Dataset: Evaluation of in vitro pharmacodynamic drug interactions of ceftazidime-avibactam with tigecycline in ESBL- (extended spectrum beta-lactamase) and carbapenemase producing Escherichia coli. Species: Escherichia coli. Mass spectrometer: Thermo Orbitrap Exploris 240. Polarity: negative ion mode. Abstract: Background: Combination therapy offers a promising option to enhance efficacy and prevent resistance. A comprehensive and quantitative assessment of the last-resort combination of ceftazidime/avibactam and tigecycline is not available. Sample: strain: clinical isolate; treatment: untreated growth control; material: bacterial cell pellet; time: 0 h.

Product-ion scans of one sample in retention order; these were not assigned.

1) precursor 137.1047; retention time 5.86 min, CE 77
136.8631 (91), 137.0684 (5), 137.0786 (6), 137.0823 (6), 137.1048 (999)

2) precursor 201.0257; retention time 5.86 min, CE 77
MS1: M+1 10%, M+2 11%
59.0139 (999), 157.0360 (51), 201.0261 (51)

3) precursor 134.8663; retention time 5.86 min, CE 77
54.4855 (13), 56.2906 (12), 133.3212 (12), 134.8656 (999)

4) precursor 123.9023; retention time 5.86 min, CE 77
41.3895 (56), 51.7893 (58), 54.0722 (54), 65.7639 (60), 72.2134 (60), 79.3057 (53), 116.4006 (77), 123.9023 (999)

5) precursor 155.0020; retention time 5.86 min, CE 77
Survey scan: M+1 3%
49.5305 (739), 64.4886 (788), 111.0202 (889), 119.0540 (999)

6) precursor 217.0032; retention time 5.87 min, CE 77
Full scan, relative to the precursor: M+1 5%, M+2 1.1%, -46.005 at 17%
59.0140 (999), 70.0680 (43), 174.9930 (353), 217.0045 (63)

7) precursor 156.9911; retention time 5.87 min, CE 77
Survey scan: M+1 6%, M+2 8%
52.9202 (40), 59.0139 (999)

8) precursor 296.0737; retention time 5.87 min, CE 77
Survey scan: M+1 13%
61.9884 (999), 94.6812 (167), 97.9329 (155), 119.7214 (157), 124.0686 (135), 124.5236 (173), 150.2330 (151)

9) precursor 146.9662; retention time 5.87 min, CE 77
47.1878 (65), 61.9885 (999), 70.4133 (78), 71.0504 (206), 75.1247 (75)

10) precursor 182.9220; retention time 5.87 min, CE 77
70.8881 (97), 83.0254 (999), 94.9738 (95), 114.9203 (122), 182.9212 (161)

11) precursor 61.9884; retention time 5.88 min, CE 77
45.9935 (63), 61.9885 (999)

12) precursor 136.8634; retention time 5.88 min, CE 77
46.0016 (62), 88.0803 (46), 90.0959 (61), 126.1648 (33), 136.8631 (999)

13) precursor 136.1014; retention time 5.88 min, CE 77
75.2833 (127), 92.3745 (122), 94.7955 (119), 136.1010 (999)

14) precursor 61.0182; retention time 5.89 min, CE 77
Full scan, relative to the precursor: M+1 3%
61.0182 (999)

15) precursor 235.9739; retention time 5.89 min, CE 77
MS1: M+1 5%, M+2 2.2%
59.0140 (999), 115.8715 (56), 154.0573 (66), 192.1171 (77)

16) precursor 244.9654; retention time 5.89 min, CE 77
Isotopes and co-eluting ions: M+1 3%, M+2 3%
59.0140 (999), 61.9685 (106), 127.9099 (116), 169.0561 (134), 189.2099 (145), 196.8631 (139)

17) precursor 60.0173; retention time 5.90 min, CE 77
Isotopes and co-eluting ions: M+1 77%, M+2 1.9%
60.0173 (999)

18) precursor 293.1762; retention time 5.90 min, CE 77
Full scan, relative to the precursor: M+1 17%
63.0078 (30), 71.0138 (60), 192.1146 (71), 220.1472 (471), 221.1549 (999), 236.1055 (597)

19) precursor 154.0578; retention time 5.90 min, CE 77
47.9996 (999), 105.0512 (26), 110.8457 (21)

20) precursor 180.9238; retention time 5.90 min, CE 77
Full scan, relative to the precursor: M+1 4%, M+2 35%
83.0254 (999), 112.9225 (109), 174.1367 (106), 179.1545 (95), 180.9230 (139)

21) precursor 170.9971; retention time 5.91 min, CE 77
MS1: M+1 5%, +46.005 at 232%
53.9526 (104), 59.0140 (121), 79.9578 (156), 96.9602 (999), 170.9976 (785)

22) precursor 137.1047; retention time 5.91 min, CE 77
88.0804 (6), 137.1048 (999)

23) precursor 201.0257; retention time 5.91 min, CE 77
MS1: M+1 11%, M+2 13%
59.0139 (999), 157.0361 (68), 201.0262 (65)

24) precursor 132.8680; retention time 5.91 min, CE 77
69.0820 (9), 107.8769 (11), 132.8681 (999)

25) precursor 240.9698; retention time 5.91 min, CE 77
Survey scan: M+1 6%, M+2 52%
59.0139 (999)

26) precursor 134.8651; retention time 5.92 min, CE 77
69.4503 (12), 79.2237 (12), 126.1938 (12), 132.5512 (13), 134.8657 (999)

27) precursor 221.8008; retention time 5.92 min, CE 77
98.9488 (95), 123.9025 (999), 221.8012 (127)

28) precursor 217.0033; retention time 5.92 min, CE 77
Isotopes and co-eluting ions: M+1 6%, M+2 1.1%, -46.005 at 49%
59.0140 (999), 60.0446 (31), 174.9926 (312), 217.0041 (75)

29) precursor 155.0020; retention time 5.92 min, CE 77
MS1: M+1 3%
42.2878 (889), 59.2082 (999), 85.7336 (903), 89.8569 (791)

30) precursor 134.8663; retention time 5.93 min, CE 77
55.7432 (14), 134.8656 (999)

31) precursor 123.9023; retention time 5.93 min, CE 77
41.9930 (55), 72.0745 (49), 94.0299 (62), 123.9022 (999)

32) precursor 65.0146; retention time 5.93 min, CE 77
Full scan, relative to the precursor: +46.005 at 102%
54.0301 (44), 65.0146 (999)

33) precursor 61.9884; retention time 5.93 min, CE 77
45.9935 (66), 61.9885 (999)

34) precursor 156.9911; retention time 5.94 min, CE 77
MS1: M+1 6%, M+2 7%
59.0140 (999), 89.9415 (64)

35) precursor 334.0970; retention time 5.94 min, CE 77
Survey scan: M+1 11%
80.9652 (999), 203.1142 (114), 252.1268 (230), 291.0750 (97), 334.0976 (158)

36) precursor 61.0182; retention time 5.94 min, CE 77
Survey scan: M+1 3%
61.0182 (999)

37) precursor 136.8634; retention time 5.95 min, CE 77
42.0371 (35), 78.8814 (40), 136.8631 (999)

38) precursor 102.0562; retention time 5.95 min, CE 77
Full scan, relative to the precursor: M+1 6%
101.0086 (190), 102.0564 (999)

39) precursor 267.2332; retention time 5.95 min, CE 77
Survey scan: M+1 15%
172.4692 (152), 267.2325 (999)

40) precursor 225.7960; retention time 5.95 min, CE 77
64.4979 (126), 95.7656 (134), 123.9028 (203), 125.8999 (999), 127.8981 (282), 168.5392 (135)
